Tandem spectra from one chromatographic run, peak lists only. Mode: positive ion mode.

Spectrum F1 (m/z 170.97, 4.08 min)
mz,intensity
97.96,17
106.97,19
115.97,14
116.93,25
124.98,19
133.98,14
134.08,7
134.27,7
134.62,5
134.94,100
135.19,5
135.94,8
135.96,7
136.11,8
136.93,11
142.98,22
151.91,7
152.95,21
153.95,17
156.96,14
170.96,30

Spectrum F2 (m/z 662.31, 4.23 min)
mz,intensity
107.97,16
120.08,15
121.08,15
132.08,16
136.09,19
142.07,14
155.11,16
158.97,19
159.09,100
160.10,16
186.13,14
267.15,32
295.15,14
334.16,16
351.13,52
352.14,29
368.16,28
369.17,14
418.73,17
491.85,14
494.18,17
495.80,15
530.01,29
548.33,15
567.25,15
615.74,17
649.64,20
660.29,16

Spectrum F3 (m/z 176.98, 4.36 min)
mz,intensity
101.95,11
106.97,16
115.97,15
116.93,13
120.96,25
122.95,60
134.94,14
138.95,23
139.96,11
140.96,46
142.98,11
145.01,12
150.97,6
152.95,14
156.97,43
157.96,10
158.22,6
158.97,100
159.02,9
159.97,11
160.97,20
163.28,8
168.97,19
168.99,11
169.63,5
171.93,5
174.97,49
176.98,84

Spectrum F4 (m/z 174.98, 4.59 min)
mz,intensity
98.96,15
101.95,15
115.97,16
116.93,13
117.96,14
120.94,15
120.95,39
122.95,69
124.98,14
125.47,14
132.95,17
133.98,16
134.94,19
135.96,17
138.95,60
139.94,14
140.96,41
142.98,17
144.96,15
150.96,21
152.95,26
155.99,20
156.96,100
158.97,98
158.99,13
172.97,14
174.97,84
175.00,18

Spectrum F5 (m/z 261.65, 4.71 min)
mz,intensity
107.09,29
147.12,19
160.06,18
165.06,18
172.57,21
189.58,30
189.61,22
190.58,21
193.60,20
198.59,25
202.62,33
203.60,23
208.11,22
210.97,19
212.63,26
220.10,20
220.63,23
221.64,37
222.14,18
224.13,22
230.13,18
230.64,60
231.43,21
234.63,46
235.15,18
243.63,100
244.14,33
252.63,36

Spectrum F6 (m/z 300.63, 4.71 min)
mz,intensity
113.99,5
160.58,9
189.58,10
206.10,6
212.63,12
213.12,6
216.60,7
219.61,7
219.90,5
220.62,7
221.64,7
225.62,9
226.12,7
230.64,14
234.63,22
235.13,7
242.11,5
243.63,100
244.13,16
244.64,7
246.13,9
252.64,83
253.14,21
253.24,5
261.64,23
262.14,9
262.59,7
280.61,8

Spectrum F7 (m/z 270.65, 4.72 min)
mz,intensity
107.09,30
134.05,17
154.58,17
159.07,17
173.07,16
174.60,40
188.61,17
189.58,35
194.61,22
195.95,15
198.58,17
202.59,24
202.92,15
206.11,14
209.60,27
213.13,15
215.12,26
215.60,36
216.61,21
221.63,62
225.62,32
230.64,47
231.92,15
234.62,49
243.63,100
244.14,22
252.64,88
253.14,15

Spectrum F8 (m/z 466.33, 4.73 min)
mz,intensity
107.09,11
119.09,11
133.10,9
158.08,25
159.12,12
173.13,12
175.15,15
185.10,13
198.12,15
199.15,20
209.13,42
212.15,9
213.16,40
214.17,15
223.15,11
227.14,39
227.18,16
229.16,9
241.20,13
263.18,10
295.21,10
295.25,10
319.24,50
320.24,17
337.25,97
338.26,18
412.29,100
413.29,22

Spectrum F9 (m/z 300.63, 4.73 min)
mz,intensity
107.08,14
173.96,14
189.59,26
191.07,15
194.11,15
199.10,14
207.59,15
212.61,15
216.60,28
221.93,14
224.60,15
225.62,37
226.11,16
228.63,16
229.62,15
230.42,15
231.44,15
233.12,19
234.62,26
243.63,100
243.72,16
244.14,14
252.63,81
253.14,24
258.42,16
261.64,28
268.99,14
273.41,15

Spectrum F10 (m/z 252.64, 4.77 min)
mz,intensity
99.99,31
140.14,24
159.63,24
163.56,27
167.59,31
175.91,24
185.59,29
185.95,23
186.92,24
188.98,32
191.07,25
193.08,27
194.90,24
194.95,32
200.95,29
213.11,30
213.92,24
213.95,29
216.93,53
218.94,42
226.94,28
228.93,24
228.97,27
230.92,26
232.93,24
234.95,100
236.95,96
250.94,25

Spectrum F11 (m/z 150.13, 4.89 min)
mz,intensity
89.79,6
91.05,5
106.06,6
118.06,7
120.08,24
122.10,6
126.99,5
133.08,4
134.10,79
134.94,5
135.10,100
136.11,26
138.01,4
148.11,5
150.13,34

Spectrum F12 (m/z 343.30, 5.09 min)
mz,intensity
95.08,11
123.11,16
136.94,16
159.04,15
168.94,12
206.92,17
216.92,16
219.04,13
234.97,14
237.24,13
237.85,17
238.90,12
240.23,100
241.08,12
241.24,34
244.05,12
248.45,15
250.94,12
257.08,13
269.93,14
283.90,11
284.40,16
288.86,12
289.92,13
312.38,36
314.88,13
329.90,21
343.25,11

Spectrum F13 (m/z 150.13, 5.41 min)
mz,intensity
93.06,6
120.08,25
134.10,40
134.12,4
135.10,100
136.11,11
150.13,11

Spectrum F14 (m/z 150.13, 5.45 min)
mz,intensity
91.05,4
93.06,5
105.06,7
107.07,16
108.07,4
116.93,4
118.07,6
120.08,23
121.08,8
122.10,6
133.08,4
134.10,55
135.10,100
136.11,12
150.13,17

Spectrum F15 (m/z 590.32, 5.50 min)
mz,intensity
125.10,13
184.08,18
185.08,14
190.16,14
222.16,17
224.03,14
272.94,13
275.20,14
289.22,14
293.21,14
315.23,16
331.26,48
349.28,15
375.28,16
387.28,25
392.86,16
405.16,13
405.30,100
406.30,38
418.32,15
419.30,13
447.77,18
449.05,13
449.25,23
470.73,20
475.82,13
489.81,16
503.28,15

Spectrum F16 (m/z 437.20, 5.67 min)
mz,intensity
118.99,4
121.04,3
161.10,4
207.10,4
238.90,6
244.10,3
248.94,5
252.92,5
287.20,4
303.12,19
303.18,5
304.13,4
309.39,4
320.85,5
340.88,4
342.90,4
351.82,4
352.21,5
358.86,4
359.06,4
366.79,4
371.84,5
372.87,3
377.87,5
382.84,5
387.84,4
400.85,4
437.19,100

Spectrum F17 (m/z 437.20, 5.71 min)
mz,intensity
79.35,4
116.00,10
156.06,5
204.92,5
214.27,10
248.83,5
250.87,8
251.18,7
255.14,12
271.93,7
274.88,4
278.93,9
292.90,10
300.92,7
304.89,6
305.35,7
311.48,8
324.88,5
325.37,9
336.91,6
339.89,8
344.88,4
358.90,3
365.37,10
387.38,10
399.16,6
430.89,7
437.20,100

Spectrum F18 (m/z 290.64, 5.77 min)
mz,intensity
115.09,45
127.52,47
128.00,44
136.94,44
138.53,95
147.09,55
157.54,91
160.54,43
162.95,56
166.55,53
180.96,81
184.07,85
186.91,44
187.56,44
206.56,48
210.97,72
214.96,51
232.59,48
233.94,46
240.03,46
240.10,100
249.91,43
253.10,50
253.62,73
258.04,43
260.91,43
269.91,47
288.93,51

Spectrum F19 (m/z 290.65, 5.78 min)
mz,intensity
104.10,35
105.11,30
112.99,29
119.08,22
120.52,20
125.00,36
129.53,46
138.53,100
148.53,34
151.54,23
157.54,34
166.06,31
166.54,40
167.04,20
177.05,38
180.96,32
181.03,40
184.07,71
191.09,20
192.95,25
193.05,20
210.98,22
211.32,22
214.92,35
216.06,21
240.03,39
240.10,73
252.59,33

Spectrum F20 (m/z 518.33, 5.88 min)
mz,intensity
104.11,41
105.11,10
125.00,8
166.06,10
184.08,100
246.05,7
258.11,10
278.89,8
299.24,9
302.02,11
314.29,8
330.47,13
333.87,9
335.26,17
358.31,9
374.83,10
383.05,7
439.92,12
441.26,8
446.85,7
447.89,9
457.23,9
463.24,9
468.84,7
500.31,10
516.32,9
518.33,15
518.36,8

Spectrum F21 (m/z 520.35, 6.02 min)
mz,intensity
104.11,12
125.00,10
150.96,7
184.07,100
185.08,11
251.08,10
292.62,9
301.48,8
341.13,7
357.97,7
362.92,11
364.95,12
374.89,8
386.98,9
391.15,8
394.88,10
395.50,8
397.47,8
406.86,10
412.81,12
423.84,10
433.85,7
442.47,10
442.99,11
490.83,7
494.28,8
513.11,7
520.07,10

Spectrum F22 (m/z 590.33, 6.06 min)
mz,intensity
104.10,17
107.08,16
123.12,16
145.10,20
146.98,100
204.10,16
358.25,15
362.87,18
380.29,15
385.29,27
386.29,42
386.86,15
394.84,19
405.91,15
406.31,20
407.25,53
408.25,16
444.52,17
451.82,15
457.82,16
467.96,15
483.45,17
488.84,25
512.26,16
531.25,64
532.25,23
533.26,21
576.08,16

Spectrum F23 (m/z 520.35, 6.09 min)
mz,intensity
96.05,35
104.11,63
184.07,100
217.16,21
241.08,24
246.45,19
258.10,14
288.87,20
289.98,13
297.00,17
312.46,14
339.47,18
356.86,12
361.06,12
370.19,16
392.15,15
399.84,15
408.82,13
410.81,18
425.84,12
426.85,17
433.85,14
436.84,16
438.26,13
443.28,16
481.13,18
483.06,17
502.34,14

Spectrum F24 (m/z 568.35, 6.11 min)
mz,intensity
104.11,38
125.00,6
184.07,100
185.08,12
507.25,4
550.33,8
568.34,10

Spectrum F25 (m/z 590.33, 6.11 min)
mz,intensity
104.11,59
105.11,8
146.98,19
184.07,10
208.00,12
361.34,12
367.01,9
368.92,7
378.90,8
380.84,10
385.29,14
406.86,13
413.27,8
442.83,10
448.78,10
454.87,8
470.34,7
487.22,21
512.28,10
522.20,13
526.85,8
531.25,100
532.25,47
533.24,17
533.27,14
536.36,10
544.78,9
590.31,28

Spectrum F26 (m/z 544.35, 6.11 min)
mz,intensity
51.64,16
97.13,18
104.11,53
125.00,22
141.13,16
184.07,100
185.07,19
185.08,15
258.11,31
266.04,16
273.47,18
321.94,19
329.14,15
339.47,21
346.21,15
348.48,15
356.25,18
359.02,18
386.49,18
412.80,20
427.32,16
429.90,17
444.00,15
472.30,18
490.85,16
526.33,49
527.36,17
544.35,66

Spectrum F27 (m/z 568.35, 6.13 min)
mz,intensity
104.11,41
105.11,6
107.05,6
107.08,6
117.07,7
125.00,7
147.28,7
183.01,6
184.07,100
185.08,7
186.07,13
222.08,6
251.18,5
258.11,10
338.86,5
387.29,14
388.29,5
403.20,5
416.84,6
422.81,6
435.21,5
444.86,6
449.38,7
479.81,5
492.83,5
508.26,6
550.33,8
568.34,30

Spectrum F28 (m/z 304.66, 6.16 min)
mz,intensity
120.52,31
125.00,100
138.53,35
149.53,35
158.55,31
167.05,31
171.97,33
175.04,38
180.96,33
181.04,39
184.07,54
185.01,32
210.96,47
212.23,48
212.56,31
220.60,38
225.08,31
226.91,40
234.93,36
240.10,54
244.92,36
251.14,36
262.92,60
263.45,31
280.94,47
283.42,36
297.90,38
304.30,48

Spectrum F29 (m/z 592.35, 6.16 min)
mz,intensity
95.09,17
104.11,19
133.10,20
136.01,14
146.98,100
165.00,17
184.07,19
252.96,13
331.26,15
342.89,14
385.28,15
387.03,17
387.29,57
388.29,48
408.26,16
409.27,29
410.27,21
425.25,15
456.81,14
468.83,15
504.30,14
520.85,17
528.81,17
531.24,22
532.26,16
533.26,79
590.39,14
592.33,14

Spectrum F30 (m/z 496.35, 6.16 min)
mz,intensity
158.96,7
161.03,9
163.95,7
171.97,7
184.07,100
185.08,9
216.60,14
220.93,9
226.99,9
232.00,11
253.15,6
313.28,10
314.29,8
330.11,11
343.13,12
349.16,7
386.22,9
398.85,12
402.14,9
412.32,8
415.07,9
420.88,10
444.81,8
448.85,10
452.85,7
455.82,10
473.16,9
478.06,10

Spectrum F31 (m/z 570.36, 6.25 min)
mz,intensity
104.11,26
117.07,8
131.54,7
133.10,16
166.08,9
173.02,9
173.13,7
184.07,100
185.08,8
186.08,8
226.95,7
258.12,8
275.07,7
277.89,7
313.29,8
349.05,9
363.28,9
364.82,7
387.29,12
388.29,9
413.83,10
459.31,7
470.81,10
506.81,7
535.27,8
544.81,7
570.35,32
570.40,7

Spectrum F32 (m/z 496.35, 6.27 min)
mz,intensity
104.11,33
105.11,6
112.65,4
133.07,5
166.06,5
184.07,100
185.08,7
258.11,6
313.27,14
342.87,4
450.83,4
460.80,4
478.33,16
496.34,11

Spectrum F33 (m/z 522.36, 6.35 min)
mz,intensity
104.11,20
122.67,13
140.14,10
168.99,10
184.07,100
185.07,10
186.27,8
236.15,11
292.90,11
307.22,8
322.86,10
339.48,12
348.49,8
363.32,12
396.00,10
400.53,10
406.98,12
408.85,8
423.94,8
433.20,9
435.21,9
443.25,11
446.96,10
451.87,11
474.83,10
478.27,9
502.89,12
522.35,14

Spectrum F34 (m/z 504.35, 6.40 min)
mz,intensity
86.10,4
104.11,26
140.15,5
155.06,4
176.99,5
194.99,4
208.00,7
218.98,5
220.02,4
237.00,4
251.02,7
275.16,6
321.15,5
386.55,7
405.18,5
424.83,4
426.86,5
427.25,5
445.27,100
446.27,27
447.27,6
448.29,4
453.24,12
475.75,6
478.29,4
483.16,5
488.80,5
504.34,9

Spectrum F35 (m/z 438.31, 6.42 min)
mz,intensity
95.09,5
124.02,5
155.01,20
194.99,5
198.05,4
235.99,4
266.02,4
266.29,100
266.91,5
267.29,32
267.31,5
268.30,5
281.08,5
284.30,23
285.29,9
304.86,4
311.36,5
342.88,5
355.23,5
364.27,7
382.86,4
384.60,5
387.08,5
389.26,5
416.52,6
419.19,4
420.19,4
438.28,4

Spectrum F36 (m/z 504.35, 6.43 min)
mz,intensity
104.11,10
146.98,14
147.01,10
199.03,9
225.08,8
235.13,9
241.07,8
252.92,11
267.94,10
315.28,8
317.95,9
342.88,11
369.10,8
370.88,8
371.24,9
372.85,8
385.12,10
391.84,9
398.50,8
401.25,9
401.36,9
406.85,12
443.26,14
443.83,9
444.61,8
445.27,100
445.34,8
446.27,30

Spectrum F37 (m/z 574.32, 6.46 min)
mz,intensity
91.06,5
107.09,5
121.10,5
133.10,5
149.13,9
157.10,6
162.20,5
171.12,6
173.02,9
177.14,5
184.07,100
185.13,6
187.15,6
203.18,5
227.17,5
233.20,5
235.16,6
257.20,6
315.27,5
322.24,5
382.38,5
389.31,89
390.31,13
390.36,6
391.31,10
402.30,5
445.28,6
446.27,5

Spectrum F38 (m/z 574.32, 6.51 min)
mz,intensity
98.98,8
104.11,16
105.07,7
106.05,27
107.08,10
120.09,6
121.10,10
135.12,6
145.10,8
147.08,6
155.01,6
173.02,23
184.07,51
185.14,9
201.16,6
203.18,11
217.20,10
231.21,12
243.21,8
260.05,10
297.25,8
315.27,25
389.30,100
390.31,22
391.31,7
402.30,20
459.14,6
572.38,11

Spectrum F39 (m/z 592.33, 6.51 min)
mz,intensity
104.11,6
159.12,5
167.14,7
173.03,7
177.17,7
319.24,4
333.28,22
334.28,6
335.29,6
351.29,18
371.30,5
389.31,14
390.32,6
407.32,100
408.32,30
409.32,5
420.31,8
478.12,4
491.26,7
505.29,6
509.26,12
525.22,7
528.80,4
535.28,5

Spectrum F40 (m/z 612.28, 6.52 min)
mz,intensity
120.97,42
135.00,17
146.98,26
167.14,19
195.00,17
208.00,100
209.00,20
262.94,16
333.28,17
349.26,22
407.25,19
407.31,87
408.32,29
429.30,26
429.36,19
430.30,19
438.85,20
448.98,17
473.18,20
507.21,88
508.22,24
508.23,38
516.22,23
524.54,17
525.23,77
526.24,39
528.29,27
534.79,20

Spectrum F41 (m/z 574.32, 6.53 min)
mz,intensity
98.99,34
104.11,10
106.05,28
107.09,10
121.10,18
131.08,11
133.10,23
157.02,13
163.12,16
171.12,10
173.02,56
174.07,11
184.07,35
195.13,10
203.18,17
207.14,16
213.16,11
215.18,15
233.19,13
242.04,14
260.05,14
287.27,12
297.26,15
315.27,17
389.30,100
390.31,38
392.59,10
402.30,11

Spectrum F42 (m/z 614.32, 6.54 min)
mz,intensity
120.96,16
128.03,7
146.98,21
160.23,8
187.14,7
208.00,100
209.00,7
291.25,7
334.27,7
377.31,7
407.32,18
408.31,11
409.32,7
415.26,7
429.30,17
430.30,9
507.22,26
508.22,17
517.73,7
525.24,22
526.23,7
527.27,10
528.27,7
531.77,7
553.28,19
554.28,10
555.30,7
614.32,8

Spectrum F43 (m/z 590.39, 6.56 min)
mz,intensity
121.11,4
128.56,4
184.07,100
185.08,5
333.28,10
351.29,5
352.29,4
371.30,6
390.31,5
407.32,20
408.32,12
420.32,5
555.34,4
590.37,5

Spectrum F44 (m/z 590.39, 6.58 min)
mz,intensity
121.46,17
125.00,12
158.97,8
178.03,8
183.29,9
183.42,9
184.07,100
184.16,9
290.98,10
291.23,14
333.28,10
343.31,10
389.31,10
397.82,9
406.29,9
407.32,24
407.36,8
408.31,21
421.33,13
423.30,9
427.74,9
443.80,9
450.77,12
484.78,13
497.33,13
529.27,14
534.80,9
588.13,11

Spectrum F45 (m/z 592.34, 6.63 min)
mz,intensity
104.06,15
104.11,51
106.05,34
121.10,15
153.13,16
178.17,24
178.19,15
184.07,100
185.08,18
310.91,15
320.10,15
333.28,47
334.28,33
344.81,15
407.31,50
408.32,24
420.32,33
452.87,17
462.79,17
462.83,15
474.82,14
487.28,29
493.81,17
505.30,28
506.29,14
572.37,32
577.15,16
590.38,33

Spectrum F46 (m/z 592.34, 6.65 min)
mz,intensity
100.08,16
104.11,45
106.05,16
133.07,15
165.08,15
173.02,20
184.07,86
185.08,20
189.16,14
193.15,14
258.11,14
260.05,23
315.29,15
333.28,100
334.28,25
390.31,13
407.32,57
408.32,28
409.31,18
420.31,26
422.32,13
487.29,18
488.29,14
505.29,27
530.97,15
572.37,13
590.38,28
592.32,13

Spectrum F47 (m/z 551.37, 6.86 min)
mz,intensity
104.10,7
120.08,5
184.07,100
185.07,6
209.01,5
220.93,5
262.92,6
270.31,5
302.31,10
352.15,6
367.32,12
386.47,5
396.86,5
405.16,7
418.80,6
428.51,7
438.87,6
461.27,11
468.22,8
481.21,5
485.25,6
489.30,8
492.81,5
508.80,7
533.77,7
549.35,5
551.36,99
551.63,6

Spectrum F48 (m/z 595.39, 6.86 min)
mz,intensity
141.03,16
270.33,9
277.09,13
282.02,10
305.10,12
320.89,9
331.16,11
349.16,17
369.84,12
387.94,13
396.86,11
407.31,14
408.32,12
414.82,10
461.83,10
470.80,10
473.32,11
478.83,14
480.88,11
481.33,15
494.82,12
502.81,12
505.23,15
509.30,14
535.27,11
578.28,10
593.24,11
595.38,100

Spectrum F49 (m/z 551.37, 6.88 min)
mz,intensity
104.10,10
109.10,9
137.07,11
153.05,9
159.69,7
181.08,9
184.07,47
185.08,9
243.94,6
258.13,7
282.04,8
282.87,9
339.35,8
350.90,8
367.32,7
401.81,7
439.28,7
454.89,7
465.50,7
475.39,9
478.86,7
488.27,7
504.82,6
513.12,10
533.16,6
549.34,7
549.38,8
551.36,100

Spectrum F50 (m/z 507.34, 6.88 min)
mz,intensity
107.97,6
152.96,6
200.11,7
228.05,8
236.93,8
311.25,6
313.05,8
319.17,6
324.88,6
343.95,7
346.84,6
347.23,9
353.84,7
355.95,11
368.86,6
371.18,6
407.82,8
410.86,6
413.01,6
420.83,6
421.21,6
423.22,6
446.84,7
451.27,7
472.80,6
505.32,8
507.33,100
507.40,5

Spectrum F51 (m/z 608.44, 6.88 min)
mz,intensity
104.11,12
107.97,8
125.00,10
169.06,8
183.69,10
184.07,100
184.16,8
185.08,14
205.16,8
279.08,9
324.84,8
331.23,11
353.21,12
370.88,9
385.18,8
428.83,8
442.30,9
445.87,11
455.12,9
459.19,10
468.79,9
489.58,11
502.80,9
507.10,9
605.44,13
605.49,8
606.44,15
608.36,13

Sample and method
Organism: Acropora yongei
Acquired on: maXis
Method: C18 UPLC, positive ESI, maXis Q-TOF
Material: coral tissue extract
Extract: 70% methanol
Project: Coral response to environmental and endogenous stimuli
